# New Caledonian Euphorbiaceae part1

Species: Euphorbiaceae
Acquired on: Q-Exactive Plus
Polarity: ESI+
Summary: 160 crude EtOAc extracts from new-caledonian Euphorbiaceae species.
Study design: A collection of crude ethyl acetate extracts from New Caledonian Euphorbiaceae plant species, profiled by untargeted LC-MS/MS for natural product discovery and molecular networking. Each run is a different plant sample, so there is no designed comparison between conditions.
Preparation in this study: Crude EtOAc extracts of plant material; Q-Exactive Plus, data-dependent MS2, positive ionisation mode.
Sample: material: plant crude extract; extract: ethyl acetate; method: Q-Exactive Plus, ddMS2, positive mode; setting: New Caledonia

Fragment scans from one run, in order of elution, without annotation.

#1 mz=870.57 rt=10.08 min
533.2549:100 593.2759:93 592.2679:36 459.2175:17 519.2385:9 531.2396:8 460.2245:7 532.2454:5 492.2523:4

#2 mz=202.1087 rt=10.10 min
161.0821:100 120.0557:17 202.1088:12 93.0451:7 79.0294:6 179.0929:6 121.0639:6 162.0867:5 134.0719:5

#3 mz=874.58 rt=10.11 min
594.2778:100 595.2816:95 534.2579:85 535.2610:85 593.2733:39 533.2543:31 596.2847:22 536.2643:18 461.2263:14 460.2212:12 462.2330:8 592.2654:6 521.2466:6 459.2177:5

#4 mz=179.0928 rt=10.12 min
137.0822:100 56.0138:32 95.0608:32 97.0401:18 179.0934:17 136.0870:15 110.0715:11 138.1024:8 68.0500:7 120.0557:6 162.1027:6 97.0765:6 161.0823:5 137.1066:5

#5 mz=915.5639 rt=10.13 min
549.2502:100 577.2450:81 609.2704:75 531.2390:46 608.2632:35 591.2629:34 637.2655:33 550.2553:20 578.2463:19 64.0368:16 548.2428:15 535.2350:15 592.2632:12 610.2719:12

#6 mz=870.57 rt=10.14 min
533.2552:100 593.2762:91 592.2682:35 459.2178:19 519.2388:10 531.2395:9 460.2247:8 532.2452:5 591.2606:4 492.2526:4

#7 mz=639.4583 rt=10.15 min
311.2934:100 283.2625:98 312.3008:33 383.2556:31 621.6508:30 57.0705:26 465.2233:23 200.0447:22

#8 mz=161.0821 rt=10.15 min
161.0821:100 120.0558:57 121.0637:57 79.0295:26 93.0451:24 134.0714:21 80.0374:14 68.0501:13 119.0604:9 96.0447:6 95.0605:6 138.0663:6 105.0701:5 119.0856:5

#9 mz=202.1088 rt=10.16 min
161.0820:100 120.0557:17 202.1086:13 179.0922:6 162.0884:5 93.0449:5 79.0295:5 121.0639:4 134.0713:4

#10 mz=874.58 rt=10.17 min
594.2775:100 595.2811:92 534.2574:89 535.2609:83 593.2732:39 533.2540:30 596.2846:20 536.2632:19 461.2248:14 460.2208:11 63.9588:9 462.2318:7 592.2692:6 459.2154:6

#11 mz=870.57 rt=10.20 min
533.2546:100 593.2755:90 592.2676:36 459.2173:19 519.2388:11 531.2391:10 460.2241:8 532.2449:5 591.2592:5 492.2519:4

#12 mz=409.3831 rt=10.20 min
95.0858:100 81.0703:55 109.1013:54 137.1324:51 123.1169:32 121.1013:27 149.1325:27 107.0857:23 135.1169:23 69.0704:17 163.1477:17 191.1791:13 83.0860:12 119.0855:11
